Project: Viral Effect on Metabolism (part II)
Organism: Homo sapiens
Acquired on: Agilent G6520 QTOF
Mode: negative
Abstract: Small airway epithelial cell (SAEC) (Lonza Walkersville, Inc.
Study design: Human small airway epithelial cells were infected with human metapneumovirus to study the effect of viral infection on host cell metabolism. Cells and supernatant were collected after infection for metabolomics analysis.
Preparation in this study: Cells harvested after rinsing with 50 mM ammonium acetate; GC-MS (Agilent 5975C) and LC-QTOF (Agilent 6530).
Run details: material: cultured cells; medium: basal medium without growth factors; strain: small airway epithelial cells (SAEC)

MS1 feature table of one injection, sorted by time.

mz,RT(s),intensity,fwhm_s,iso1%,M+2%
1058.636,159,2.6e3,15,55,23
1066.644,159,2.0e3,17,64,-
353.048,160,3.2e3,7,-,-
721.179,160,2.7e3,60,29,-
543.154,160,2.0e3,62,-,-
262.074,160,1.1e3,62,-,-
694.955,161,3.4e3,10,17,-
399.086,161,3.1e3,17,-,-
430.973,161,2.7e3,29,-,-
818.575,161,1.7e3,13,-,-
381.073,161,1.5e3,9,-,-
368.109,162,2.0e3,9,-,-
165.022,162,1.1e3,9,-,-
176.981,163,1.1e3,7,-,-
431.075,163,1.0e3,28,-,-
330.979,164,3.1e3,54,-,-
644.957,164,2.8e3,14,-,-
564.401,164,1.7e3,9,47,-
580.962,164,1.3e3,11,-,-
659.507,164,1.2e3,8,-,-
530.288,164,1.1e3,5,-,-
444.972,165,2.8e3,40,-,-
506.289,165,2.4e3,7,37,-
265.146,165,1.8e3,7,-,-
1139.648,165,1.4e3,9,62,-
817.508,165,1.2e3,8,-,-
244.984,165,1.1e3,23,-,-
804.585,165,1.1e3,20,-,-
1141.665,166,1.6e3,9,61,39
594.962,167,2.8e3,33,17,-
344.981,167,1.7e3,18,-,-
530.965,167,1.6e3,17,-,-
562.384,167,1.3e3,10,-,-
344.117,167,1.3e3,58,-,-
787.538,167,1.1e3,6,-,-
908.053,167,1.0e3,107,-,-
777.551,168,3.3e3,7,-,-
759.515,168,2.1e3,8,-,-
544.964,169,2.8e3,28,-,-
1113.635,169,2.7e3,10,56,-
768.501,169,2.7e3,8,-,-
115.076,169,2.0e3,105,-,-
480.970,169,1.9e3,42,-,-
761.552,169,1.1e3,6,-,-
811.500,169,1.0e3,5,-,-
1087.619,170,3.5e3,10,56,-
394.974,170,2.3e3,58,-,-
403.134,170,1.2e3,28,-,-
1085.613,170,1.1e3,8,-,-
192.070,170,1.1e3,54,-,-
497.313,171,3.5e3,8,32,-
541.340,171,2.4e3,8,35,-
765.472,171,1.3e3,10,-,-
707.351,171,1.3e3,7,-,-
585.363,171,1.3e3,9,-,-
284.269,172,3.1e3,13,-,-
285.046,172,2.3e3,58,-,-
1117.659,172,1.6e3,19,54,-
381.077,172,1.3e3,5,-,-
723.505,172,1.1e3,14,-,-
439.083,172,1.0e3,50,-,-
530.321,173,2.3e3,11,-,-
335.224,173,2.0e3,8,-,-
1061.603,173,1.3e3,16,-,-
257.047,173,1.1e3,22,-,-
526.290,173,1.1e3,12,-,-
691.454,174,3.1e3,13,42,-
806.429,174,3.0e3,13,-,-
351.223,174,2.1e3,8,-,-
395.247,174,1.8e3,7,31,-
557.334,175,3.1e3,11,43,-
693.468,175,2.6e3,10,39,-
494.968,175,2.4e3,43,-,-
439.277,175,1.3e3,9,-,-
881.025,175,1.3e3,81,-,-
763.548,175,1.2e3,10,-,-
287.101,175,1.1e3,38,-,-
310.123,175,9.9e2,10,-,-
663.324,176,2.7e3,8,37,-
521.171,176,2.1e3,98,-,-
767.371,176,1.9e3,10,36,-
601.360,176,1.8e3,10,44,-
310.127,176,1.1e3,19,-,-
723.346,177,3.7e3,9,35,-
804.415,177,2.3e3,11,48,-
504.304,177,2.1e3,10,36,-
380.975,178,2.8e3,36,-,-
844.408,178,1.1e3,12,-,-
528.303,178,1.0e3,9,-,-
307.193,179,3.5e3,8,-,-
822.422,179,2.5e3,15,56,-
368.976,179,2.0e3,7,-,-
529.303,179,1.8e3,12,-,-
315.253,179,1.1e3,44,-,-
294.985,179,1.0e3,9,-,-
423.109,181,3.2e3,65,-,-
739.343,181,1.8e3,9,39,-
716.521,182,1.7e3,22,-,-
842.392,182,1.4e3,12,-,-
794.394,182,1.3e3,13,50,-
820.567,182,1.0e3,29,-,-
344.979,183,1.9e3,53,-,-
474.261,183,1.9e3,11,-,-
421.402,183,1.6e3,8,-,-
641.248,183,1.3e3,8,-,-
458.264,183,1.2e3,15,-,-
405.105,183,1.1e3,29,-,-
366.901,183,1.0e3,5,-,-
715.506,184,1.0e3,22,-,-
174.060,184,1.0e3,47,-,-
209.069,185,3.4e3,56,-,-
279.163,185,2.7e3,9,23,-
744.546,185,1.1e3,18,-,-
483.132,185,1.0e3,52,-,-
279.161,186,2.0e3,12,31,-
131.033,186,1.4e3,44,-,-
395.389,186,1.3e3,9,-,-
792.379,187,1.5e3,14,45,-
176.984,187,1.2e3,37,-,-
818.580,188,1.8e3,26,-,-
365.102,188,1.4e3,27,-,-
244.983,188,1.2e3,7,-,-
494.159,188,1.2e3,31,-,-
263.041,188,1.0e3,10,-,-
257.046,189,1.1e3,8,-,-
415.040,190,1.3e3,60,-,-
539.139,190,1.2e3,33,-,-
274.053,190,1.1e3,36,-,-
261.059,190,1.1e3,65,-,-
194.058,190,1.0e3,9,-,-
667.300,191,2.7e3,9,43,-
183.013,191,1.7e3,27,-,-
361.006,191,1.6e3,30,-,-
391.357,191,1.2e3,11,-,-
645.315,192,2.9e3,10,41,-
286.102,192,2.5e3,50,-,-
400.201,192,1.8e3,10,-,-
473.190,192,1.1e3,8,-,-
221.017,193,1.0e3,32,-,-
413.127,194,2.5e3,28,-,-
342.274,194,1.5e3,30,-,-
403.132,194,1.1e3,20,-,-
401.056,195,2.8e3,21,-,-
244.985,195,1.6e3,9,-,-
683.378,195,1.3e3,5,-,-
291.102,195,1.1e3,12,-,-
447.266,195,1.1e3,27,-,-
201.037,196,1.7e3,48,-,-
521.330,196,1.3e3,12,40,-
547.165,196,1.2e3,15,-,-
345.088,196,1.1e3,9,-,-
180.990,197,3.3e3,54,-,-
653.283,197,2.5e3,10,33,-
398.118,198,2.1e3,32,-,-
363.325,198,1.5e3,14,-,-
165.021,198,1.3e3,52,-,-
605.998,198,1.2e3,176,-,-
194.056,198,1.2e3,57,-,-
291.098,198,1.2e3,26,-,-
174.058,198,1.0e3,10,-,-
339.326,199,1.9e3,13,-,-
381.081,199,1.7e3,37,-,-
257.048,199,1.1e3,15,-,-
194.988,200,1.7e3,20,-,-
205.055,200,1.4e3,14,-,-
130.992,201,3.4e3,56,-,-
337.309,201,2.2e3,11,-,-
400.114,201,1.7e3,29,-,-
405.110,201,1.4e3,21,-,-
617.284,202,2.8e3,13,36,23
410.223,202,1.9e3,12,-,-
253.020,202,1.3e3,55,-,-
225.080,203,2.5e3,126,-,-
355.286,203,1.4e3,9,-,-
639.267,203,1.3e3,11,-,-
335.295,203,1.0e3,12,-,-
277.176,204,1.9e3,10,-,-
135.971,204,1.1e3,29,-,-
253.075,205,2.9e3,44,-,-
271.084,205,2.5e3,55,-,-
212.086,205,2.4e3,14,-,-
223.101,205,2.2e3,10,-,-
313.237,205,2.1e3,13,-,-
355.283,206,2.4e3,8,-,-
494.175,206,2.4e3,50,-,-
61.989,206,1.2e3,43,-,-
132.092,207,1.2e3,46,-,-
333.277,207,1.1e3,13,-,-
899.593,207,1.1e3,8,-,-
356.173,208,1.8e3,47,-,-
901.589,208,1.4e3,11,51,36
899.576,208,1.2e3,8,65,-
223.022,208,1.2e3,19,-,-
329.264,209,2.5e3,5,-,-
170.079,209,1.6e3,18,-,-
907.532,209,1.3e3,19,-,-
240.078,209,1.0e3,34,-,-
433.290,210,9.8e2,13,-,-
869.552,211,2.3e3,16,54,-
354.248,211,1.7e3,14,-,-
